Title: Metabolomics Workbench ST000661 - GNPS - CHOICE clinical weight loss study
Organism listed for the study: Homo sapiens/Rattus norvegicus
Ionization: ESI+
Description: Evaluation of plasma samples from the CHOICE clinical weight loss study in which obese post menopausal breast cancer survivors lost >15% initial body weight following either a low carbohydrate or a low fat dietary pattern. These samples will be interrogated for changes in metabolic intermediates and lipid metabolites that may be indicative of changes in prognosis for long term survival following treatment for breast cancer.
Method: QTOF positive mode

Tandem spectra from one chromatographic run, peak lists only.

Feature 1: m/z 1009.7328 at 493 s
184.0730 / 15,
815.7009 / 100,
1009.7345 / 22

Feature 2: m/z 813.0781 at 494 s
125.0069 / 7,
184.0733 / 100,
264.2682 / 47,
265.2741 / 24,
266.2806 / 11,
278.2848 / 9,
617.9948 / 17,
618.0183 / 6,
618.9901 / 17,
619.0143 / 58,
631.6145 / 6,
632.6217 / 42,
632.6431 / 43,
650.6515 / 6,
753.5729 / 6,
794.7019 / 27,
794.7311 / 12

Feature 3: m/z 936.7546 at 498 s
184.0730 / 7,
792.6252 / 4,
851.6952 / 10,
878.7026 / 100,
936.7463 / 22

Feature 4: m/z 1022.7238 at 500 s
184.0756 / 8,
828.6848 / 100,
962.6567 / 5,
962.6934 / 4

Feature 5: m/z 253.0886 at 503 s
59.0647 / 34,
88.9379 / 4,
116.9688 / 72,
134.9784 / 6,
152.9888 / 4,
195.0362 / 100,
253.0884 / 6

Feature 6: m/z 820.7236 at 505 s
155.0140 / 1,
184.0714 / 10,
185.0795 / 2,
186.0785 / 1,
264.2620 / 1,
461.2835 / 1,
523.3937 / 7,
626.5930 / 2,
628.6185 / 3,
637.6714 / 5,
724.4853 / 2,
743.6258 / 4,
761.6310 / 6,
762.6143 / 3,
803.6696 / 1,
820.7158 / 100

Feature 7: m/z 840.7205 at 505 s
184.0731 / 8,
217.0176 / 20,
218.0247 / 4,
645.5372 / 11,
645.5974 / 36,
646.5413 / 23,
646.6025 / 100,
655.5666 / 9,
656.6216 / 5,
657.6034 / 4,
657.6384 / 23,
775.5472 / 4,
780.5533 / 11,
780.6212 / 5,
781.4991 / 5,
781.6260 / 78,
782.5622 / 21,
820.5995 / 6,
838.0078 / 8

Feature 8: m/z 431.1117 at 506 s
116.9680 / 19,
152.9883 / 4,
195.0350 / 64,
237.0823 / 100

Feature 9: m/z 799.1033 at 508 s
217.0182 / 65,
411.0478 / 100,
587.0501 / 34,
605.0746 / 30,
781.0782 / 11,
799.0997 / 19

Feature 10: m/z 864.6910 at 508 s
217.0192 / 4,
670.6115 / 100,
864.6865 / 29

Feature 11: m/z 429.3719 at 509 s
116.9690 / 17,
128.9691 / 3,
156.9998 / 35,
163.1100 / 10,
165.0924 / 43,
193.0224 / 4,
195.0367 / 58,
201.1292 / 11,
217.0184 / 8,
235.0697 / 38,
237.0852 / 8,
371.0410 / 15,
371.0546 / 17,
429.3779 / 100

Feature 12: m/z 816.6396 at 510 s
116.9706 / 6,
184.0733 / 83,
185.0750 / 15,
195.0358 / 100,
757.5091 / 9,
758.5828 / 3,
798.6938 / 7,
814.0994 / 4

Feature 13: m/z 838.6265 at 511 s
217.0177 / 10,
644.5920 / 100,
655.6171 / 9,
761.5170 / 7,
779.6078 / 16,
838.6280 / 81

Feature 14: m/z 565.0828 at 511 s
116.9688 / 4,
195.0359 / 30,
268.9501 / 7,
310.9944 / 7,
329.0062 / 13,
371.0541 / 100,
565.0809 / 8

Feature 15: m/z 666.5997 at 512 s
268.9503 / 8,
339.2826 / 12,
367.3202 / 12,
367.3423 / 24,
369.3539 / 6,
547.2850 / 4,
631.5607 / 100,
648.6199 / 4,
666.6003 / 45

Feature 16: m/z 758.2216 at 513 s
147.0654 / 2,
207.0334 / 2,
221.0843 / 3,
267.0022 / 1,
281.0516 / 16,
295.1048 / 1,
299.0625 / 1,
326.9644 / 1,
341.0177 / 7,
355.0704 / 6,
359.0258 / 1,
415.0357 / 5,
429.0889 / 8,
475.0042 / 1,
503.1073 / 12,
741.1982 / 1,
755.8168 / 1,
758.2230 / 100

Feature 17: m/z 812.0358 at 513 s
184.0747 / 4,
441.9914 / 12,
515.9002 / 5,
531.9018 / 5,
575.9502 / 9,
618.0050 / 100,
812.0456 / 12

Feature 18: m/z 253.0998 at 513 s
59.0629 / 40,
116.9683 / 74,
134.9785 / 5,
195.0349 / 100

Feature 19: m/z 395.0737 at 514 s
98.9460 / 5,
140.9845 / 16,
158.9968 / 7,
201.0425 / 100,
219.0555 / 10,
261.1014 / 8,
395.0710 / 95

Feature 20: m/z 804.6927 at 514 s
146.9831 / 1,
184.0737 / 18,
221.0446 / 1,
222.0462 / 1,
621.4835 / 4,
621.5020 / 1,
744.5042 / 1,
744.5566 / 5,
744.6331 / 2,
745.4677 / 2,
745.4966 / 2,
768.6235 / 1,
786.6848 / 2,
804.6836 / 100

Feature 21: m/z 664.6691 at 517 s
59.0630 / 7,
264.2711 / 25,
265.2718 / 20,
279.2861 / 5,
279.2960 / 15,
280.2823 / 15,
284.2888 / 26,
377.2505 / 6,
384.1382 / 42,
495.2648 / 7,
496.2685 / 98,
552.3265 / 32,
608.3819 / 15,
608.4028 / 15,
629.5387 / 100,
632.6156 / 15,
646.6312 / 66,
646.6527 / 43,
647.5474 / 39,
647.5624 / 27,
664.6630 / 55

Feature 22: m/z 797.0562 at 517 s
217.0166 / 4,
340.8990 / 4,
411.0465 / 6,
427.0102 / 12,
497.3815 / 8,
518.9361 / 7,
523.3926 / 8,
536.9503 / 3,
603.0306 / 100,
778.9720 / 3,
779.0781 / 6,
797.0611 / 65

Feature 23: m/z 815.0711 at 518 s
184.0717 / 7,
232.9846 / 5,
324.9004 / 5,
340.9046 / 3,
427.0111 / 63,
445.0244 / 4,
516.9396 / 4,
560.9776 / 4,
603.0292 / 100,
621.0417 / 97,
797.0602 / 58,
815.0673 / 31

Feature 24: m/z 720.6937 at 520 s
59.0625 / 14,
184.0720 / 7,
184.0894 / 5,
579.5300 / 100,
660.5928 / 6,
720.7013 / 53

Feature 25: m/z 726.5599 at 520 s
59.0658 / 4,
310.3169 / 17,
667.4830 / 3,
685.4376 / 26,
726.5558 / 100

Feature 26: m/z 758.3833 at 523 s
184.0742 / 37,
221.0844 / 4,
281.0753 / 5,
341.0275 / 10,
355.0693 / 11,
429.1097 / 5,
503.1134 / 4,
758.3858 / 100

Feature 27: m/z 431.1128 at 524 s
116.9674 / 20,
134.9794 / 6,
152.9886 / 4,
195.0357 / 77,
237.0826 / 100,
431.1105 / 8

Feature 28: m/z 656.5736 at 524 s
281.0184 / 23,
309.0437 / 38,
309.0607 / 6,
383.3155 / 56,
411.3510 / 29,
439.3787 / 11,
523.4788 / 41,
549.2830 / 12,
579.3334 / 8,
579.5371 / 16,
591.3883 / 12,
621.4293 / 21,
656.5822 / 100

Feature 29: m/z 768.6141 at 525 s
85.1078 / 8,
137.1494 / 15,
161.1319 / 8,
184.0756 / 67,
263.1646 / 47,
337.2787 / 31,
467.3534 / 9,
467.3755 / 45,
473.3618 / 27,
495.4039 / 74,
523.3804 / 100,
527.3980 / 29,
527.4336 / 29,
545.4495 / 78,
545.4794 / 19,
579.5360 / 55,
627.5241 / 63

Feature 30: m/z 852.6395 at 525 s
184.0732 / 35,
217.0243 / 5,
598.5018 / 18,
623.5006 / 12,
658.6094 / 100,
669.6274 / 13,
793.6261 / 30,
852.6363 / 83

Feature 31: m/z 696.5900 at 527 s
133.1016 / 4,
184.0721 / 3,
293.2113 / 11,
311.2188 / 8,
369.3501 / 100,
579.5385 / 4,
581.5433 / 63,
661.5613 / 5,
679.5711 / 5,
696.5831 / 55

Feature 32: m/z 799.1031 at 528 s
217.0179 / 55,
393.0352 / 3,
411.0480 / 100,
587.0544 / 19,
605.0768 / 32,
781.0872 / 9,
799.1041 / 15

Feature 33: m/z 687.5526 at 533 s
555.8643 / 4,
672.6280 / 95,
687.5621 / 100

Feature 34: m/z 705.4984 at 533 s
184.0726 / 2,
579.3546 / 7,
705.5027 / 100

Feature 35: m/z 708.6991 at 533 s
59.0637 / 16,
263.2342 / 1,
264.2675 / 1,
409.3359 / 2,
411.3466 / 5,
435.3466 / 5,
437.3660 / 1,
463.3787 / 1,
575.5056 / 7,
603.5337 / 1,
632.6333 / 5,
650.6439 / 2,
706.4583 / 3,
708.6964 / 100

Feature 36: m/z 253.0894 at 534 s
59.0629 / 43,
88.9378 / 3,
114.9527 / 3,
116.9684 / 86,
134.9787 / 8,
195.0358 / 100,
253.0884 / 11

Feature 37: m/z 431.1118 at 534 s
116.9682 / 21,
134.9778 / 3,
195.0357 / 66,
237.0827 / 100,
431.1123 / 6

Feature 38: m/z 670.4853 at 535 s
252.2678 / 11,
264.2683 / 100,
281.0434 / 4,
282.2802 / 16,
355.0782 / 17

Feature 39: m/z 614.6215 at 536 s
264.2678 / 81,
268.3012 / 5,
269.2969 / 3,
281.0182 / 8,
295.0303 / 6,
551.3342 / 12,
563.3410 / 8,
579.3889 / 9,
579.5315 / 5,
614.6213 / 100

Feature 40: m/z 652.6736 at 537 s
264.2664 / 9,
265.2712 / 15,
266.2786 / 8,
282.2796 / 5,
283.2852 / 3,
284.2962 / 4,
347.1772 / 6,
348.1854 / 4,
354.3704 / 3,
441.2951 / 4,
442.2956 / 4,
616.6395 / 8,
634.6068 / 4,
634.6486 / 100,
648.4608 / 39
